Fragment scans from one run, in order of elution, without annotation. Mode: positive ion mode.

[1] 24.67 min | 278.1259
[105.0340, 24%]|[157.0889, 54%]|[170.0975, 11%]|[171.1044, 41%]|[172.0759, 47%]|[186.0919, 13%]|[249.1277, 5%]|[264.0932, 100%]

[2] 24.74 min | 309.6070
[88.0796, 7%]|[90.0952, 23%]|[157.0889, 87%]|[170.0966, 64%]|[171.1044, 20%]|[172.0759, 100%]|[174.0917, 26%]|[186.0916, 17%]|[234.0586, 22%]|[303.1059, 8%]

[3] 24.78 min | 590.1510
[90.0952, 30%]|[170.0967, 14%]|[171.1045, 100%]|[174.0916, 19%]|[186.0917, 13%]|[298.1231, 9%]|[310.1243, 11%]|[323.1464, 9%]|[325.1184, 21%]|[326.1284, 9%]

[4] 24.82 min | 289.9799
[88.0222, 22%]|[90.0180, 6%]|[119.9941, 91%]|[120.9972, 7%]|[121.0288, 54%]|[121.9898, 100%]|[122.9938, 5%]|[172.0760, 5%]|[197.0601, 24%]|[276.0567, 36%]

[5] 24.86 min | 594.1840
[90.0952, 24%]|[146.0968, 14%]|[170.0967, 49%]|[172.0758, 21%]|[174.0917, 100%]|[186.0916, 27%]|[202.0864, 27%]|[220.9904, 11%]|[234.0587, 29%]|[261.0696, 39%]

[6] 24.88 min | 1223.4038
[174.0918, 28%]|[186.0918, 77%]|[234.0586, 28%]|[317.1325, 63%]|[369.1605, 27%]|[465.0949, 27%]|[566.1412, 32%]|[568.1581, 93%]|[611.2006, 100%]|[612.2059, 34%]

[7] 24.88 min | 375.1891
[57.0707, 7%]|[116.0533, 15%]|[140.0926, 31%]|[169.0909, 100%]|[172.1157, 17%]|[173.1192, 5%]|[206.1035, 36%]|[207.1066, 12%]|[208.0990, 8%]|[236.0743, 14%]

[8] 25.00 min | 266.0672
[57.0694, 4%]|[167.9939, 17%]|[171.1044, 7%]|[210.0876, 3%]|[220.9907, 3%]|[248.0571, 4%]|[251.0085, 3%]|[251.0614, 100%]|[252.0643, 9%]

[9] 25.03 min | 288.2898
[88.0222, 16%]|[119.9941, 100%]|[120.9972, 16%]|[121.9898, 44%]|[288.2901, 14%]

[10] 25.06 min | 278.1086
[157.0888, 36%]|[170.0966, 8%]|[171.1044, 27%]|[172.0759, 54%]|[174.0916, 3%]|[186.0916, 14%]|[264.0930, 100%]

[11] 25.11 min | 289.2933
[88.0223, 18%]|[88.0763, 4%]|[90.0181, 6%]|[106.0868, 13%]|[119.9942, 100%]|[120.9988, 5%]|[121.9899, 99%]|[289.2937, 25%]

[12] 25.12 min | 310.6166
[90.0952, 23%]|[157.0890, 86%]|[170.0967, 64%]|[171.1044, 19%]|[172.0760, 100%]|[173.0795, 8%]|[174.0916, 27%]|[186.0918, 14%]|[234.0585, 23%]|[304.1080, 15%]

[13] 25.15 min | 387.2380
[160.0760, 7%]|[170.0966, 33%]|[171.1044, 49%]|[174.0916, 31%]|[186.0916, 8%]|[202.0863, 5%]|[203.0943, 27%]|[234.0586, 10%]|[370.1112, 100%]|[373.0983, 5%]

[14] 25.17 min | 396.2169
[119.0882, 52%]|[160.0784, 9%]|[170.0968, 27%]|[171.1045, 48%]|[174.0917, 34%]|[186.0917, 7%]|[203.0945, 30%]|[234.0585, 10%]|[378.1383, 100%]|[379.1420, 10%]

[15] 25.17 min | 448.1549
[116.0534, 100%]|[170.0967, 28%]|[171.1021, 42%]|[172.1173, 86%]|[174.0918, 22%]|[175.0952, 21%]|[235.0619, 40%]|[236.0532, 20%]|[311.1456, 48%]|[312.1397, 24%]

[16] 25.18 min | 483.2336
[170.0967, 14%]|[171.1045, 28%]|[174.0917, 26%]|[210.1281, 23%]|[228.0845, 12%]|[234.0588, 14%]|[246.0585, 12%]|[259.0665, 100%]|[260.0698, 12%]|[274.0900, 75%]

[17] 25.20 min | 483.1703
[170.0967, 14%]|[171.1045, 14%]|[174.0916, 13%]|[210.1281, 23%]|[228.0845, 11%]|[246.0587, 14%]|[259.0666, 100%]|[260.0701, 10%]|[274.0900, 75%]|[483.1714, 18%]

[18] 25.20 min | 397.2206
[91.0549, 5%]|[119.0860, 100%]|[120.0893, 22%]|[159.0807, 8%]|[174.0917, 11%]|[175.0952, 9%]|[203.0940, 8%]|[204.0979, 9%]|[379.1414, 20%]|[380.1361, 5%]

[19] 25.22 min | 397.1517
[119.0860, 100%]|[120.0892, 15%]|[170.0967, 4%]|[171.1044, 9%]|[174.0917, 15%]|[175.0956, 5%]|[203.0944, 14%]|[204.0978, 4%]|[378.1382, 17%]|[379.1415, 9%]

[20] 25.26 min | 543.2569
[81.0706, 5%]|[83.0862, 4%]|[84.0450, 4%]|[107.0860, 5%]|[125.0964, 7%]|[127.0505, 12%]|[170.0562, 4%]|[210.0876, 100%]|[211.0910, 6%]|[292.1657, 15%]

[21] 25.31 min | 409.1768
[129.1050, 5%]|[170.0966, 9%]|[171.1042, 4%]|[172.0760, 7%]|[174.0916, 9%]|[212.0168, 18%]|[236.0530, 23%]|[254.0637, 100%]|[255.0668, 7%]|[409.1769, 40%]

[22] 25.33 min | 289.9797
[88.0222, 18%]|[88.0763, 4%]|[90.0180, 7%]|[106.0868, 4%]|[119.9941, 90%]|[120.9972, 6%]|[121.0289, 6%]|[121.9898, 100%]|[122.9938, 5%]|[276.0568, 11%]

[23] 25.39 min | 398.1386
[118.0796, 100%]|[119.0860, 9%]|[170.0967, 33%]|[171.1045, 25%]|[174.0917, 34%]|[186.0918, 11%]|[234.0587, 11%]|[263.0698, 9%]|[351.1309, 25%]|[398.1399, 29%]

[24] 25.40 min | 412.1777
[135.0808, 5%]|[174.0917, 6%]|[214.0149, 22%]|[227.0839, 6%]|[238.0511, 22%]|[254.0639, 10%]|[256.0619, 100%]|[257.0649, 18%]|[258.0577, 5%]|[412.1779, 16%]

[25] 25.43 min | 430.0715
[167.9940, 10%]|[170.0967, 5%]|[171.1042, 6%]|[174.0917, 17%]|[203.0941, 5%]|[227.0838, 5%]|[263.0852, 100%]|[264.0859, 16%]|[311.2949, 30%]|[312.2983, 5%]

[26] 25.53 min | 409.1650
[170.0968, 7%]|[174.0918, 4%]|[212.0169, 10%]|[236.0529, 23%]|[254.0638, 100%]|[255.0667, 6%]

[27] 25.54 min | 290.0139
[88.0222, 20%]|[90.0180, 7%]|[119.9941, 92%]|[120.9971, 8%]|[121.9898, 100%]|[122.9939, 5%]|[224.0406, 7%]|[225.0485, 68%]|[226.0519, 14%]|[290.0134, 39%]

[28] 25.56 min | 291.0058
[119.9941, 51%]|[121.9898, 100%]|[123.9854, 18%]|[140.1437, 19%]|[172.0760, 42%]|[225.0480, 23%]|[226.0520, 40%]|[227.0430, 17%]|[276.0566, 21%]|[291.0066, 87%]

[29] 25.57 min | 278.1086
[149.0236, 3%]|[157.0889, 40%]|[170.0966, 9%]|[171.1044, 37%]|[172.0759, 52%]|[174.0917, 3%]|[186.0917, 23%]|[264.0931, 100%]

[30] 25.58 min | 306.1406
[84.0814, 5%]|[157.0888, 46%]|[170.0966, 13%]|[171.1044, 26%]|[172.0758, 100%]|[174.0915, 10%]|[186.0916, 17%]|[221.0507, 6%]|[234.0586, 3%]|[292.1243, 54%]

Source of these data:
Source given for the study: environmental samples
Material: fracking fluid
Method: amino acid targeted analysis
Project: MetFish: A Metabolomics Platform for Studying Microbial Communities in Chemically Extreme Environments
